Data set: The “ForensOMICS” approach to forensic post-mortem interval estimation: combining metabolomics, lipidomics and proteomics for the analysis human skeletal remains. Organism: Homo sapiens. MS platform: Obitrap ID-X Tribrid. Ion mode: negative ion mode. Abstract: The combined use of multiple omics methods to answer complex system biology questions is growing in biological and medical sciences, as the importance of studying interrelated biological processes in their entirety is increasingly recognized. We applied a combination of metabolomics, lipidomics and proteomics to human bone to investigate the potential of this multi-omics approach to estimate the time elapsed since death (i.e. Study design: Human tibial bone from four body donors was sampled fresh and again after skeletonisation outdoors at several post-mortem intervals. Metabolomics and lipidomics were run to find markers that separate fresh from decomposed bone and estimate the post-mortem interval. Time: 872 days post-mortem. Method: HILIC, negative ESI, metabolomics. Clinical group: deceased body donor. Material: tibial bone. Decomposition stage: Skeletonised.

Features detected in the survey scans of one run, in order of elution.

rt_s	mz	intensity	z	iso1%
201	933.7589	2.6e5	1	68
201	533.4555	9.4e4	-	-
201	509.3491	7.3e4	-	-
201	635.5004	5.1e4	-	-
201	676.3904	5.0e4	-	-
202	733.5093	1.5e5	-	-
202	529.4719	1.2e5	1	48
202	495.4397	1.0e5	-	-
202	491.3123	9.4e4	1	40
202	541.4720	8.9e4	1	52
202	743.5064	8.7e4	1	58
202	545.4240	6.6e4	-	-
202	642.3763	6.3e4	-	-
202	384.8728	5.9e4	-	-
202	1132.9227	5.7e4	-	-
202	570.3371	5.7e4	-	-
202	536.1971	5.5e4	-	-
202	487.3774	5.2e4	-	-
202	887.5754	4.9e4	-	-
202	547.4001	4.8e4	-	-
202	1047.6338	2.0e5	1	73
202	542.3680	1.8e5	-	-
202	525.3776	1.5e5	-	-
202	1032.8346	1.1e5	-	-
202	648.3690	8.8e4	-	-
202	459.3824	5.5e4	-	-
202	458.8774	5.4e4	-	-
202	511.4695	5.2e4	-	-
202	716.0619	4.7e4	-	-
203	517.4719	3.0e5	1	40
203	602.4438	2.7e5	1	38
203	1037.6056	2.1e5	1	79
203	993.6567	2.0e5	1	53
203	997.5541	1.9e5	1	68
203	627.4042	1.6e5	1	35
203	447.3461	1.4e5	1	41
203	1075.8576	1.3e5	1	61
203	1157.9350	1.3e5	1	70
203	592.2949	8.8e4	-	-
203	815.5196	8.2e4	-	-
203	1003.5640	7.6e4	-	-
203	984.6309	7.6e4	1	83
203	439.3522	6.7e4	-	-
203	1057.8475	5.7e4	1	80
203	601.3747	5.4e4	-	-
203	402.1616	5.3e4	-	-
203	485.3982	4.7e4	-	-
203	515.3490	2.8e5	1	29
203	567.5336	2.0e5	1	42
203	544.4199	1.8e5	-	-
203	615.5367	1.8e5	1	31
203	1141.6548	1.6e5	1	82
203	1021.6067	1.1e5	-	-
203	439.2819	1.1e5	1	28
203	731.6205	7.5e4	1	40
203	381.1933	6.9e4	-	-
203	395.2640	6.8e4	-	-
203	660.3982	6.6e4	-	-
203	624.5298	6.6e4	-	-
203	380.2705	6.1e4	-	-
203	400.0938	5.8e4	-	-
203	538.3738	5.6e4	-	-
204	571.3923	1.4e5	-	-
204	466.3009	7.8e4	-	-
204	639.3808	7.1e4	-	-
204	484.4338	6.6e4	-	-
204	526.3807	6.3e4	-	-
204	849.6611	5.6e4	1	76
204	498.3780	4.7e4	-	-
204	522.4587	1.1e5	-	-
204	571.3575	1.0e5	-	-
204	922.5301	9.0e4	-	-
204	396.2568	5.1e4	-	-
204	688.3900	4.8e4	-	-
204	757.4282	4.7e4	-	-
205	947.7744	1.5e5	1	48
205	999.5549	9.0e4	1	64
205	961.5773	5.5e4	-	-
205	434.3622	5.0e4	-	-
206	983.6278	8.0e4	-	-
206	816.5233	5.6e4	-	-
206	1079.6241	4.8e4	1	65
206	521.4556	2.8e5	-	-
206	508.3629	2.7e5	1	23
206	1193.8993	1.3e5	1	75
206	1045.8469	1.2e5	1	71
206	509.3832	1.2e5	-	-
206	586.4210	1.1e5	-	-
206	730.4364	1.1e5	-	-
206	532.4715	9.1e4	-	-
206	503.4564	8.7e4	-	-
206	544.3390	8.7e4	1	40
206	767.6563	8.5e4	-	-
206	1095.6346	7.3e4	1	81
206	574.3883	7.0e4	-	-
206	923.0304	6.8e4	-	-
206	1069.5977	6.7e4	1	94
206	1145.9343	6.5e4	1	62
206	499.3545	5.8e4	-	-
206	900.5338	5.6e4	-	-
206	702.4387	5.3e4	-	-
206	494.1506	5.1e4	-	-
206	703.4420	4.7e4	-	-
206	479.3548	4.7e4	-	-
207	777.4966	3.1e5	1	40
207	748.5227	2.5e5	1	48
207	760.5202	2.5e5	1	53
207	702.5144	2.0e5	1	39
207	1181.8979	1.5e5	1	91
207	1033.8458	1.3e5	1	57
207	1099.8937	1.2e5	1	74
207	366.2785	9.7e4	-	-
207	1111.8937	8.4e4	1	97
207	645.3993	6.9e4	1	59
207	510.3867	6.6e4	-	-
207	396.3546	6.6e4	-	-
207	1019.8310	6.3e4	1	56
207	697.5240	1.6e5	1	40
207	1085.6061	9.2e4	1	61
208	672.4470	1.3e5	1	43
208	437.3229	7.8e4	-	-
208	381.3107	6.9e4	-	-
208	701.6100	6.8e4	-	-
208	372.3101	6.6e4	-	-
208	587.4250	5.3e4	-	-
208	620.4324	5.2e4	-	-
208	503.3715	5.1e4	-	-
209	395.3512	2.5e5	-	-
209	614.4436	2.3e5	1	38
209	768.5003	1.4e5	1	41
209	668.3447	7.7e4	1	44
209	511.4138	6.7e4	-	-
209	1027.5915	6.6e4	1	73
209	737.4976	5.7e4	-	-
209	747.5250	2.6e5	-	-
209	526.4209	8.2e4	-	-
209	554.3864	7.2e4	-	-
209	579.4635	4.9e4	-	-
210	710.3953	9.0e4	1	43
210	403.2623	1.4e5	1	33
210	794.4055	1.3e5	1	62
210	688.4123	8.1e4	-	-
210	720.4025	6.5e4	1	39
210	780.5552	5.3e4	-	-
211	689.5178	3.0e5	1	47
211	1125.9092	2.0e5	1	64
211	480.4403	1.2e5	-	-
211	1101.9056	7.9e4	1	56
211	788.3883	6.2e4	-	-
211	594.5198	5.9e4	-	-
211	716.3900	5.7e4	-	-
211	1000.5758	5.4e4	-	-
211	815.6961	5.0e4	-	-
211	519.3423	4.8e4	-	-
212	1059.8623	3.0e5	1	66
212	862.3918	9.4e4	-	-
212	648.4021	5.1e4	-	-
212	728.5300	3.0e5	1	52
212	997.5737	1.8e5	1	73
212	1151.9248	1.2e5	1	74
212	1007.6014	1.2e5	1	66
212	1024.5920	8.7e4	-	-
212	983.7016	5.7e4	1	42
212	675.4192	5.3e4	1	58
212	427.3408	5.1e4	-	-
212	1085.8786	4.7e4	-	-
213	779.5506	9.4e4	-	-
213	562.4822	9.1e4	1	44
213	847.5074	6.8e4	1	62
213	1021.5989	2.2e5	1	74
213	1011.5705	5.6e4	1	67
213	608.4689	4.8e4	-	-
214	999.5751	1.1e5	-	-
214	829.5336	7.8e4	1	60
214	555.4609	7.5e4	1	39
214	633.4349	9.1e4	-	-
214	771.4456	6.0e4	-	-
214	1009.6442	5.6e4	1	82
214	545.4756	5.5e4	1	53
214	751.5709	5.2e4	1	73
215	381.2268	1.8e5	1	28
215	409.1349	7.0e4	-	-
215	987.8056	6.6e4	1	71
215	495.2198	5.8e4	1	33
216	1047.6198	1.5e5	-	-
216	702.4573	1.5e5	1	52
216	665.5087	1.3e5	1	52
216	770.4449	9.2e4	-	-
216	597.4826	8.7e4	1	38
216	1019.6719	7.7e4	1	53
216	1083.6124	6.8e4	1	79
217	913.5804	1.0e5	1	65
217	457.3669	9.8e4	-	-
217	626.4156	8.4e4	-	-
217	508.4714	7.4e4	-	-
218	1041.6019	6.7e4	1	56
218	483.4399	6.5e4	-	-
218	1040.6971	7.7e4	1	63
219	625.4119	2.0e5	-	-
219	663.5026	8.4e4	1	37
219	1159.6116	7.9e4	1	72
219	681.4782	7.6e4	-	-
219	875.5122	5.6e4	1	62
219	1033.8467	5.1e4	1	62
219	819.5126	4.9e4	-	-
219	761.5405	2.4e5	1	49
219	439.0914	2.1e5	1	24
219	1013.5904	1.5e5	1	63
219	1076.6740	1.2e5	1	76
219	1103.6933	6.9e4	1	60
219	754.5440	6.7e4	1	74
220	777.4966	2.0e5	1	37
220	423.3825	9.3e4	-	-
220	1086.7032	6.5e4	-	-
220	630.4752	6.4e4	-	-
220	749.5249	5.8e4	1	30
220	741.4822	4.9e4	1	55
220	951.5720	1.6e5	1	72
220	597.3965	1.2e5	1	45
220	978.5909	1.1e5	1	65
220	601.4813	8.7e4	1	32
220	684.4469	5.4e4	-	-
220	659.4164	5.2e4	-	-
220	1057.5774	5.0e4	1	59
221	1023.5937	1.0e5	-	-
221	1135.5954	6.1e4	1	63
221	651.4744	4.9e4	-	-
221	727.4014	4.7e4	-	-
222	751.5124	1.1e5	-	-
222	915.5948	9.4e4	1	76
222	421.2740	7.3e4	1	43
222	772.3742	6.3e4	-	-
222	455.3520	6.0e4	-	-
222	523.3619	5.1e4	-	-
223	559.3447	6.8e4	-	-
224	577.4471	2.3e5	1	41
224	482.4277	1.3e5	-	-
224	716.5300	1.1e5	1	47
224	445.2583	7.6e4	-	-
224	997.6432	7.4e4	1	67
224	571.3839	5.1e4	1	50
224	559.4709	2.1e5	-	-
224	487.4139	2.0e5	-	-
224	509.4555	1.7e5	1	35
224	1007.6721	1.1e5	1	54
224	778.4106	8.5e4	-	-
224	663.4018	6.5e4	-	-
224	1109.6308	5.6e4	1	80
224	672.4164	4.8e4	-	-
225	710.4237	1.1e5	1	51
225	624.4213	7.5e4	-	-
225	642.4326	2.7e5	1	43
225	742.5451	1.3e5	1	57
225	835.6126	7.2e4	1	49
225	1103.6213	5.5e4	1	57
226	989.6281	1.1e5	1	69
226	794.5164	7.6e4	-	-
226	488.4173	6.7e4	-	-
226	549.4503	6.1e4	1	41
226	638.4724	5.3e4	-	-
227	531.4247	1.6e5	1	33
227	598.4666	4.7e4	-	-
228	560.4743	9.7e4	-	-
228	440.3151	9.5e4	1	32
228	809.4713	9.3e4	1	52
228	449.3980	6.6e4	-	-
228	1093.6906	6.3e4	1	38
228	551.3686	6.0e4	-	-
228	580.4561	4.8e4	-	-
228	380.2942	2.3e5	1	27
228	519.4069	2.3e5	1	36
228	837.5016	2.1e5	1	52
228	685.4652	2.0e5	-	-
228	534.3778	1.1e5	1	44
228	712.4838	1.0e5	-	-
228	791.5120	9.8e4	1	41
228	1129.6425	5.6e4	1	64
228	720.5220	4.7e4	-	-
229	632.4542	2.9e5	1	35
229	505.3305	1.3e5	1	47
229	653.3378	5.6e4	-	-
229	1090.6899	2.7e5	1	58
229	1054.7128	1.9e5	1	74
229	1100.7189	1.5e5	1	82
229	1117.7086	1.1e5	1	60
230	754.4494	2.1e5	1	39
230	1061.8780	1.4e5	1	70
230	822.4365	1.3e5	1	37
230	576.4697	8.3e4	-	-
230	550.4822	7.5e4	1	42
230	1064.6243	6.8e4	-	-
230	890.4237	6.5e4	1	41
230	716.4429	6.2e4	-	-
230	748.4325	4.9e4	-	-
230	703.4517	4.9e4	-	-
230	839.5064	4.7e4	-	-
231	738.4262	9.1e4	1	46
232	568.4017	2.7e5	1	40
232	557.5029	2.5e5	1	54
232	1033.8473	1.3e5	1	63
232	767.7109	7.8e4	1	60
232	575.4684	7.7e4	-	-
232	618.4147	7.6e4	-	-
232	1165.8542	6.4e4	-	-
232	840.6270	5.4e4	-	-
232	521.4556	4.7e4	-	-
232	743.4308	4.6e4	-	-
232	821.4922	9.8e4	1	52
232	494.3591	7.0e4	1	47
232	676.4333	5.5e4	-	-
233	1083.6341	3.0e5	1	69
233	753.5342	1.9e5	1	48
233	411.3825	1.5e5	1	30
233	519.3260	9.2e4	1	35
233	830.7139	7.4e4	-	-
233	809.4334	6.0e4	1	42
233	628.3045	5.6e4	-	-
233	568.4559	5.5e4	1	46
233	775.4868	5.5e4	-	-
233	468.3288	5.3e4	-	-
233	745.4277	5.1e4	-	-
233	638.3121	4.8e4	-	-
233	747.5345	4.7e4	-	-
234	715.6252	2.8e5	-	-
234	644.3287	2.0e5	1	29
234	1100.6245	2.0e5	1	76
234	682.4880	1.2e5	1	57
234	425.3982	1.1e5	1	23
234	1197.6105	1.0e5	1	80
234	712.3158	9.9e4	1	31
234	957.6857	9.1e4	1	66
234	1176.6270	7.9e4	-	-
234	875.5748	7.4e4	1	56
234	722.4865	6.9e4	-	-
234	576.4975	6.1e4	-	-
234	780.3031	5.4e4	-	-
234	587.3133	4.8e4	-	-
234	453.2721	4.7e4	-	-
234	554.3594	2.3e5	1	39
234	566.2455	7.5e4	1	42
234	444.2368	6.4e4	-	-
234	513.3469	5.4e4	-	-
235	368.2579	1.6e5	1	27
235	469.2587	1.2e5	1	34
235	625.5502	1.1e5	1	54
235	1088.8968	9.8e4	-	-
235	398.3045	9.2e4	-	-
235	561.4172	7.9e4	1	47
235	442.2397	6.4e4	-	-
235	642.5400	6.2e4	-	-
235	1074.8815	2.7e5	1	57
235	452.2685	1.3e5	-	-
235	829.7113	1.3e5	-	-
235	454.2657	9.8e4	-	-
235	1105.8685	6.9e4	-	-
235	751.5466	6.8e4	-	-
235	475.4138	4.9e4	-	-
236	1099.6209	1.3e5	-	-
236	1078.6366	1.8e5	1	69
236	635.5343	8.8e4	-	-
236	851.5061	8.1e4	-	-
236	1101.9089	5.8e4	1	103
236	1177.6324	5.2e4	-	-
237	803.5144	2.2e5	1	56
237	1054.6227	2.0e5	1	35
237	441.3568	1.9e5	-	-
237	586.4489	1.9e5	1	36
237	989.6074	1.9e5	1	61
237	1103.6021	1.1e5	1	70
237	1109.6493	1.0e5	1	65
237	1175.6241	9.6e4	-	-
237	1149.5918	8.4e4	-	-
237	775.5402	7.6e4	-	-
237	1021.6017	7.1e4	-	-
237	1106.8717	5.1e4	-	-
237	693.4672	4.7e4	-	-
237	1163.6269	2.9e5	1	74
237	716.6282	1.3e5	1	39
237	1003.6435	1.2e5	1	60
237	689.5179	9.8e4	1	51
237	787.6644	7.6e4	1	59
237	1015.6279	6.3e4	1	75
237	1088.6644	6.2e4	1	66
237	1190.6457	5.5e4	-	-
238	1129.6215	5.8e4	1	89
239	850.5042	2.2e5	-	-
239	774.5361	1.4e5	-	-
239	765.4799	7.4e4	1	55
239	1007.6723	8.5e4	1	64
239	473.3618	7.4e4	-	-
239	442.3602	4.9e4	-	-
240	433.3336	1.0e5	1	28
240	394.2737	9.3e4	1	39
240	691.4533	8.8e4	1	50
240	603.3881	8.5e4	-	-
240	997.6438	7.4e4	1	47
240	1189.6428	6.5e4	-	-
240	1116.7052	4.8e4	-	-
240	461.3615	8.1e4	1	42
240	757.5138	6.8e4	-	-
